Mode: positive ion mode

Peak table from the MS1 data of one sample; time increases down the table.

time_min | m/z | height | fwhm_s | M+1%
11.97 | 113.017 | 3.4e1 | 15 | -
11.99 | 156.975 | 1.3e1 | 4 | -
11.99 | 100.009 | 9.9e0 | 8 | -
11.99 | 138.969 | 8.1e0 | 5 | -
12.00 | 327.248 | 3.3e1 | 3 | -
12.00 | 103.509 | 7.1e0 | 6 | -
12.00 | 468.411 | 5.1e0 | 5 | -
12.02 | 186.971 | 8.3e1 | 7 | -
12.02 | 110.022 | 6.6e1 | 6 | -
12.02 | 142.993 | 1.5e1 | 3 | -
12.03 | 149.950 | 2.0e1 | 3 | -
12.04 | 126.971 | 1.5e1 | 6 | -
12.05 | 143.963 | 4.7e1 | 5 | -
12.07 | 533.336 | 1.8e1 | 5 | -
12.07 | 115.965 | 1.6e1 | 9 | -
12.08 | 100.510 | 5.1e1 | 16 | -
12.08 | 102.506 | 1.3e1 | 5 | -
12.08 | 159.972 | 1.6e1 | 6 | -
12.08 | 108.025 | 7.7e0 | 3 | -
12.09 | 358.261 | 2.7e1 | 6 | -
12.09 | 137.957 | 7.6e0 | 6 | -
12.10 | 112.519 | 3.6e1 | 20 | -
12.10 | 113.024 | 2.1e1 | 4 | -
12.10 | 151.956 | 1.2e1 | 6 | -
12.11 | 102.033 | 1.2e1 | 12 | -
12.11 | 498.346 | 6.1e0 | 5 | -
12.12 | 498.427 | 8.1e0 | 4 | -
12.13 | 100.015 | 1.4e1 | 8 | -
12.13 | 199.999 | 6.6e0 | 4 | -
12.14 | 140.956 | 3.2e1 | 7 | -
12.14 | 130.973 | 2.9e1 | 6 | -
12.14 | 110.961 | 8.1e0 | 5 | -
12.15 | 143.962 | 4.4e1 | 7 | -
12.16 | 155.980 | 1.4e1 | 5 | -
12.18 | 153.949 | 9.9e0 | 6 | -
12.18 | 113.517 | 8.1e0 | 5 | -
12.19 | 372.263 | 9.9e0 | 3 | -
12.19 | 111.521 | 5.4e1 | 7 | -
12.19 | 165.983 | 3.5e1 | 4 | -
12.19 | 280.899 | 7.1e0 | 4 | -
12.19 | 109.969 | 4.1e0 | 5 | -
12.20 | 102.513 | 8.5e0 | 3 | -
12.22 | 141.966 | 8.0e1 | 5 | -
12.22 | 101.069 | 2.3e1 | 4 | -
12.22 | 282.908 | 1.0e1 | 3 | -
12.23 | 184.988 | 1.0e2 | 5 | -
12.24 | 137.962 | 9.6e0 | 7 | -
12.26 | 128.947 | 1.6e1 | 5 | -
12.26 | 180.971 | 4.5e0 | 7 | -
12.27 | 130.969 | 3.0e1 | 3 | -
12.29 | 145.918 | 4.3e0 | 5 | -
12.30 | 128.957 | 1.4e1 | 2 | -
12.30 | 371.277 | 4.4e1 | 4 | -
12.30 | 112.963 | 1.0e1 | 7 | -
12.30 | 340.336 | 5.1e0 | 5 | -
12.31 | 100.007 | 1.2e1 | 5 | -
12.32 | 141.964 | 7.8e1 | 6 | -
12.32 | 102.027 | 1.6e1 | 4 | -
12.33 | 126.975 | 1.3e1 | 4 | -
12.34 | 109.028 | 6.1e0 | 5 | -
12.34 | 275.888 | 5.4e0 | 4 | -
12.35 | 283.222 | 1.4e1 | 4 | -
12.35 | 108.023 | 1.7e1 | 8 | -
12.35 | 193.017 | 5.1e0 | 4 | -
12.36 | 151.970 | 1.6e1 | 4 | -
12.36 | 149.996 | 1.2e1 | 5 | -
12.36 | 117.963 | 6.3e0 | 5 | -
12.36 | 561.373 | 6.1e0 | 4 | -
12.36 | 372.312 | 6.1e0 | 4 | -
12.37 | 110.936 | 4.1e0 | 5 | -
12.38 | 141.978 | 5.8e1 | 5 | -
12.38 | 165.986 | 3.6e1 | 7 | -
12.38 | 156.974 | 1.2e1 | 4 | -
12.38 | 204.978 | 6.1e0 | 4 | -
12.38 | 255.914 | 4.1e0 | 5 | -
12.39 | 143.959 | 4.3e1 | 6 | -
12.40 | 109.522 | 1.0e1 | 3 | -
12.40 | 117.957 | 9.1e0 | 5 | -
12.40 | 102.501 | 8.0e0 | 7 | -
12.41 | 151.984 | 1.8e1 | 6 | -
12.42 | 187.966 | 1.5e1 | 5 | -
12.42 | 127.971 | 5.1e0 | 3 | -
12.43 | 182.970 | 9.9e1 | 3 | -
12.43 | 113.018 | 3.7e1 | 7 | -
12.44 | 100.019 | 1.1e1 | 6 | -
12.45 | 111.520 | 4.9e1 | 4 | -
12.45 | 149.027 | 9.1e0 | 4 | -
12.45 | 109.015 | 8.1e0 | 2 | -
12.45 | 129.030 | 5.1e0 | 4 | -
12.46 | 102.043 | 1.2e1 | 4 | -
12.46 | 158.965 | 9.1e1 | 15 | -
12.46 | 172.978 | 2.6e1 | 4 | -
12.46 | 145.950 | 2.3e1 | 5 | -
12.46 | 313.905 | 1.8e1 | 4 | -
12.47 | 649.467 | 7.1e0 | 5 | -
12.47 | 102.518 | 6.1e0 | 7 | -
12.49 | 223.989 | 8.2e1 | 10 | -
12.49 | 158.002 | 2.0e1 | 6 | -
12.49 | 124.951 | 1.1e1 | 6 | -
12.50 | 156.983 | 1.5e1 | 4 | -
12.50 | 101.509 | 1.1e1 | 2 | -
12.50 | 101.005 | 5.1e0 | 2 | -
12.51 | 142.988 | 1.9e1 | 6 | -
12.52 | 605.436 | 9.3e0 | 5 | -
12.53 | 139.985 | 3.4e1 | 8 | -
12.53 | 109.022 | 9.1e0 | 2 | -
12.54 | 124.961 | 1.1e1 | 6 | -
12.55 | 141.961 | 8.1e1 | 7 | -
12.55 | 154.971 | 6.0e1 | 5 | -
12.55 | 102.096 | 4.1e0 | 3 | -
12.56 | 145.957 | 2.6e1 | 3 | -
12.56 | 141.007 | 2.3e1 | 5 | -
12.56 | 100.007 | 1.3e1 | 4 | -
12.56 | 327.288 | 5.1e0 | 4 | -
12.57 | 156.959 | 5.1e0 | 3 | -
12.60 | 112.520 | 3.9e1 | 9 | -
12.60 | 473.342 | 3.5e1 | 3 | -
12.62 | 165.984 | 4.6e1 | 9 | -
12.62 | 113.967 | 3.0e1 | 8 | -
12.63 | 119.058 | 5.1e0 | 5 | -
12.63 | 154.974 | 6.5e1 | 7 | -
12.63 | 102.515 | 1.0e1 | 3 | -
12.64 | 130.012 | 8.1e0 | 5 | -
12.64 | 580.556 | 5.1e0 | 3 | -
12.65 | 429.301 | 2.8e1 | 5 | -
12.65 | 102.035 | 9.1e0 | 5 | -
12.66 | 100.013 | 1.7e1 | 8 | -
12.68 | 195.996 | 3.5e1 | 5 | -
12.68 | 144.983 | 2.5e1 | 16 | -
12.68 | 128.965 | 1.3e1 | 8 | -
12.69 | 141.965 | 8.0e1 | 6 | -
12.69 | 113.017 | 4.0e1 | 3 | -
12.70 | 112.520 | 3.5e1 | 3 | -
12.70 | 145.955 | 3.3e1 | 2 | -
12.71 | 149.947 | 1.1e1 | 6 | -
12.72 | 186.975 | 8.2e1 | 7 | -
12.72 | 101.071 | 2.9e1 | 8 | -
12.72 | 231.940 | 1.3e1 | 4 | -
12.73 | 114.022 | 1.3e1 | 7 | -
12.74 | 187.973 | 8.1e0 | 7 | -
12.75 | 151.959 | 1.1e1 | 5 | -
12.76 | 139.989 | 5.4e1 | 12 | -
12.77 | 141.965 | 8.5e1 | 3 | -
12.77 | 100.020 | 2.2e1 | 4 | -
12.79 | 167.002 | 1.5e1 | 4 | -
12.79 | 189.004 | 6.7e0 | 5 | -
12.79 | 125.968 | 1.5e1 | 4 | -
12.80 | 113.019 | 4.6e1 | 10 | -
12.80 | 157.997 | 1.6e1 | 4 | -
12.81 | 102.029 | 9.7e0 | 4 | -
12.82 | 139.985 | 4.3e1 | 5 | -
12.82 | 142.986 | 2.0e1 | 3 | -
12.82 | 159.963 | 8.1e0 | 3 | -
12.83 | 195.993 | 4.3e1 | 6 | -
12.83 | 100.010 | 1.7e1 | 4 | -
12.83 | 109.518 | 8.1e0 | 4 | -
12.84 | 154.971 | 7.5e1 | 3 | -
12.84 | 142.000 | 1.2e1 | 6 | -
12.84 | 128.955 | 1.5e1 | 4 | -
12.84 | 129.042 | 5.1e0 | 5 | -
12.85 | 166.976 | 1.2e1 | 5 | -
12.85 | 430.353 | 1.1e1 | 5 | -
12.85 | 115.986 | 6.1e0 | 6 | -
12.86 | 186.972 | 9.2e1 | 5 | -
12.86 | 115.967 | 1.8e1 | 3 | -
12.87 | 101.012 | 9.4e0 | 11 | -
12.87 | 171.980 | 7.1e0 | 6 | -
12.90 | 552.525 | 8.1e0 | 5 | -
12.90 | 100.509 | 5.8e1 | 30 | -
12.92 | 101.512 | 1.2e1 | 7 | -
12.92 | 155.979 | 8.1e0 | 5 | -
12.93 | 140.992 | 3.7e1 | 9 | -
12.93 | 101.516 | 7.1e0 | 5 | -
12.94 | 110.020 | 6.8e1 | 20 | -
12.95 | 158.962 | 7.1e1 | 5 | -
12.96 | 112.515 | 3.7e1 | 8 | -
12.97 | 221.994 | 1.1e1 | 5 | -
12.98 | 139.989 | 5.1e1 | 3 | -
13.00 | 143.957 | 5.4e1 | 14 | -
13.00 | 126.972 | 1.5e1 | 3 | -
13.00 | 110.522 | 1.4e1 | 4 | -
13.01 | 128.953 | 1.6e1 | 6 | -
13.01 | 114.024 | 7.1e0 | 3 | -
13.02 | 141.963 | 7.8e1 | 13 | -
13.02 | 149.956 | 9.1e0 | 4 | -
13.03 | 139.987 | 4.8e1 | 5 | -
13.03 | 165.988 | 4.2e1 | 7 | -
13.03 | 341.267 | 3.1e1 | 5 | -
13.04 | 711.469 | 2.4e1 | 6 | -
13.04 | 166.972 | 9.9e0 | 3 | -
13.05 | 158.966 | 6.4e1 | 20 | -
13.05 | 130.974 | 1.6e1 | 4 | -
13.05 | 138.974 | 1.0e1 | 4 | -
13.06 | 145.955 | 2.5e1 | 7 | -
13.06 | 159.959 | 7.1e0 | 4 | -
13.07 | 531.404 | 3.5e1 | 7 | -
13.07 | 241.890 | 2.1e1 | 5 | -
13.07 | 188.988 | 9.1e0 | 6 | -
13.08 | 100.507 | 4.7e1 | 2 | -
13.08 | 113.017 | 4.1e1 | 8 | -
